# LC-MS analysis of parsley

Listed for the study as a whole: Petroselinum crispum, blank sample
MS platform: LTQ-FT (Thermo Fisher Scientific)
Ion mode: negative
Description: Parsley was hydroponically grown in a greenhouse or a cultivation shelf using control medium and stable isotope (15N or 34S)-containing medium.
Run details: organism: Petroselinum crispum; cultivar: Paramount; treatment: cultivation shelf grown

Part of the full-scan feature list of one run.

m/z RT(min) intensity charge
372.2172 95.02 6.8e3 -
630.3765 95.29 8.9e3 -
565.3534 95.40 2.4e4 -
853.4825 95.50 1.2e4 1
786.4473 95.50 6.3e3 -
563.3796 95.63 9.5e3 -
784.4491 95.82 7.0e3 -
407.2829 96.10 1.8e4 1
521.3116 96.10 1.5e4 1
565.3535 96.26 1.1e4 -
843.1072 96.55 6.2e3 -
403.2520 96.60 9.8e3 -
504.2994 96.60 7.4e3 -
326.2249 96.67 5.9e4 1
397.2545 96.67 1.5e4 -
536.3096 96.67 1.3e4 1
517.7200 96.67 6.2e3 -
395.1992 96.67 6.1e3 -
411.2336 96.74 1.3e4 1
593.4228 96.82 1.1e4 1
423.2536 96.82 6.6e3 -
776.3899 96.82 6.5e3 -
806.4056 96.97 4.3e4 1
187.1492 96.97 1.9e4 -
639.4112 96.97 1.4e4 1
607.4032 96.97 1.3e4 1
575.4126 96.97 8.8e3 1
471.2743 97.13 2.0e4 1
679.4949 97.13 7.2e3 -
271.2277 97.21 3.3e4 1
351.2539 97.36 2.2e4 1
307.2637 97.36 8.5e3 -
371.0989 97.48 3.7e4 1
784.4479 97.53 8.9e3 1
801.3652 97.77 7.9e3 -
675.3627 98.33 9.7e3 1
1078.7657 98.33 7.6e3 -
786.4455 98.39 7.2e3 1
394.1693 98.39 7.2e3 -
1079.7696 98.48 6.3e3 1
583.3625 98.69 7.7e3 1
515.3225 98.94 1.6e4 1
257.1549 99.02 7.8e3 -
471.2747 99.11 9.3e4 1
407.2647 99.11 4.7e4 1
297.2434 99.11 2.6e4 1
449.3121 99.11 2.1e4 1
289.1810 99.11 1.6e4 -
505.3741 99.11 1.5e4 1
389.2722 99.11 1.3e4 1
659.3690 99.11 1.1e4 -
467.2307 99.11 9.6e3 1
455.2710 99.11 9.5e3 -
451.2917 99.11 9.4e3 -
583.3530 99.11 9.2e3 -
403.2520 99.11 8.0e3 -
225.0618 99.11 7.9e3 -
285.0285 99.11 7.6e3 -
519.3317 99.11 7.4e3 -
964.8402 99.11 7.4e3 -
341.1089 99.19 1.1e4 -
421.2616 99.19 9.2e3 -
581.3494 99.19 8.9e3 -
688.5814 99.19 8.6e3 1
339.2362 99.19 8.3e3 -
527.2896 99.19 7.6e3 -
271.2274 99.19 6.3e3 -
490.3187 99.28 8.2e3 -
340.2404 99.38 4.4e4 1
567.3417 99.54 6.5e3 -
1088.7959 99.76 4.4e4 1
854.4854 99.76 2.1e4 1
836.4770 99.76 1.1e4 1
471.3105 99.93 1.4e4 1
447.2748 100.10 1.0e5 1
760.4007 100.10 1.7e4 -
583.3620 100.18 2.6e4 1
1080.7643 100.18 1.1e4 1
516.2216 100.23 9.5e3 -
403.2525 100.23 6.6e3 -
595.2881 100.30 1.2e4 -
894.9453 100.30 8.2e3 -
494.9694 100.44 7.2e3 -
379.2447 100.44 6.6e3 -
944.9515 100.44 6.2e3 -
411.2341 100.50 1.7e4 -
485.2782 100.50 8.2e3 -
429.2440 100.57 1.5e4 -
614.7445 100.57 8.6e3 -
413.2303 100.57 6.6e3 -
227.0773 100.57 6.5e3 -
271.2278 100.63 1.0e5 1
679.4948 100.63 2.9e4 1
784.4490 100.63 1.9e4 1
399.2515 100.63 1.2e4 -
425.2375 100.63 1.0e4 -
398.2575 100.63 8.6e3 -
377.0862 100.63 6.7e3 -
217.0484 100.63 6.2e3 -
403.1244 100.70 1.2e4 -
517.7215 100.70 8.0e3 -
653.4266 100.77 2.7e4 -
285.2437 100.77 1.3e4 -
516.9766 100.77 8.3e3 -
397.2548 100.83 3.3e4 -
1078.7736 100.83 1.2e4 -
693.5183 100.83 7.2e3 -
787.4416 100.83 6.2e3 -
531.2482 100.91 1.2e4 -
649.1416 100.91 1.1e4 1
563.1409 100.91 8.5e3 -
521.2273 100.91 6.3e3 -
555.3240 100.98 3.6e4 1
944.9401 100.98 8.5e3 -
562.0760 100.98 8.4e3 -
519.2148 100.98 8.2e3 -
561.1996 100.98 6.2e3 -
565.3537 101.04 9.1e4 1
421.2624 101.04 1.1e4 -
648.3895 101.04 8.0e3 -
387.1128 101.10 1.3e4 -
584.3577 101.10 7.4e3 -
504.3014 101.10 6.3e3 -
435.2417 101.10 6.1e3 -
523.2465 101.17 3.2e4 -
471.2745 101.17 2.3e4 1
297.2433 101.17 2.0e4 -
525.2455 101.17 1.0e4 -
570.1988 101.17 9.2e3 -
806.5044 101.17 8.5e3 -
345.2636 101.17 7.0e3 -
560.3261 101.17 6.2e3 -
550.2663 101.25 1.0e4 -
495.2513 101.25 7.8e3 -
719.5661 101.25 6.2e3 -
609.1460 101.32 9.6e3 -
1081.7697 101.32 6.7e3 -
405.0865 101.41 3.8e4 1
1078.7668 101.56 1.5e4 -
552.1859 101.67 6.3e3 -
806.4081 101.75 7.2e4 1
794.4774 101.75 1.8e4 -
675.3565 101.75 8.8e3 -
1079.7709 101.83 1.3e4 1
524.9617 101.83 7.3e3 -
253.2537 101.91 1.7e4 -
723.5255 101.95 3.7e4 1
491.3223 101.95 1.6e4 -
796.4759 101.95 1.1e4 -
795.4790 101.95 1.1e4 -
601.3948 101.95 8.8e3 -
315.2540 102.01 8.0e4 1
471.2687 102.01 7.5e3 -
562.9552 102.01 7.1e3 -
425.2329 102.01 6.4e3 -
633.3999 102.07 7.0e3 -
405.0868 102.13 1.6e4 -
750.2113 102.13 7.6e3 -
710.5417 102.25 6.2e3 -
471.2737 102.31 1.4e4 -
403.1254 102.31 1.2e4 -
517.7200 102.31 7.6e3 -
523.2466 102.37 2.1e4 -
525.2465 102.37 7.7e3 -
605.2395 102.43 1.8e4 -
655.4421 102.43 1.3e4 -
555.3200 102.43 8.2e3 -
836.4834 102.49 1.3e4 -
566.3462 102.49 6.2e3 -
536.3086 102.53 5.4e4 1
804.5060 102.53 4.1e4 1
1089.7978 102.53 2.1e4 -
425.2385 102.53 1.1e4 -
584.3542 102.53 9.0e3 -
666.3892 102.53 8.2e3 -
766.5600 102.53 6.3e3 -
439.2836 102.59 3.6e4 -
513.2377 102.59 1.4e4 1
647.4022 102.59 1.2e4 -
345.2647 102.59 1.1e4 -
490.3202 102.59 8.0e3 -
747.0940 102.59 6.4e3 -
481.3322 102.59 6.2e3 -
770.6219 102.59 6.2e3 -
441.2870 102.64 1.1e4 1
310.1142 102.64 9.6e3 -
408.2670 102.68 1.1e4 -
519.2533 102.68 7.3e3 -
299.2591 102.74 7.7e4 1
707.5314 102.74 5.2e4 1
538.3104 102.74 6.4e3 -
446.2419 102.79 1.7e4 -
661.5449 102.79 1.2e4 1
519.3353 102.92 1.0e4 -
565.3449 102.98 1.7e4 -
555.3243 102.98 1.4e4 -
635.4166 102.98 1.2e4 -
765.5562 102.98 9.9e3 -
491.3192 102.98 6.4e3 -
369.3016 103.03 1.2e4 -
705.5780 103.13 6.3e3 -
677.4202 103.17 9.0e3 -
527.2903 103.24 1.4e4 -
505.3748 103.37 1.8e4 1
843.1048 103.37 7.5e3 -
635.4139 103.42 3.2e4 1
621.4012 103.42 3.1e4 1
451.2907 103.42 1.5e4 -
449.3124 103.42 1.2e4 -
440.2865 103.42 1.2e4 -
611.3712 103.42 8.5e3 -
625.3872 103.49 7.4e3 -
537.2316 103.53 1.2e4 1
521.2552 103.53 1.1e4 1
445.2392 103.58 5.2e4 -
444.2443 103.58 4.1e4 -
496.3473 103.58 1.3e4 -
575.3215 103.63 1.5e4 1
470.2617 103.70 3.7e4 1
517.2597 103.76 2.0e4 -
519.2592 103.84 8.7e3 -
584.3570 103.84 8.5e3 -
755.5225 103.84 7.2e3 -
573.3230 103.89 2.9e4 1
465.3335 103.89 1.0e4 -
1078.7694 103.96 8.9e3 -
303.0731 103.96 7.9e3 -
497.3439 104.11 1.3e4 1
341.2124 104.11 8.7e3 -
687.5787 104.18 4.6e4 1
770.6148 104.18 6.5e3 1
623.3719 104.28 5.0e4 1
471.3119 104.28 1.5e4 -
584.3514 104.28 9.2e3 1
716.4381 104.28 8.4e3 -
717.3726 104.28 7.4e3 -
701.3860 104.28 6.4e3 -
577.3742 104.36 8.6e4 1
613.3522 104.36 1.7e4 -
742.5059 104.53 1.1e4 -
544.2801 104.53 9.7e3 1
519.2592 104.53 7.4e3 -
679.5496 104.58 2.4e4 -
751.5654 104.58 9.6e3 1
600.3423 104.62 1.4e4 -
299.2588 104.67 1.1e4 -
1079.7649 104.73 6.1e3 -
677.5493 104.79 5.0e4 1
704.5691 104.79 1.2e4 1
676.4646 104.79 7.2e3 -
689.5795 104.87 9.4e3 -
743.5093 104.87 8.0e3 -
429.2193 104.87 7.9e3 -
495.3461 104.93 3.0e4 -
441.2576 104.93 1.5e4 -
680.5509 104.93 1.1e4 -
387.1145 104.93 7.1e3 -
1090.7949 105.04 1.0e4 -
482.7888 105.25 9.5e3 -
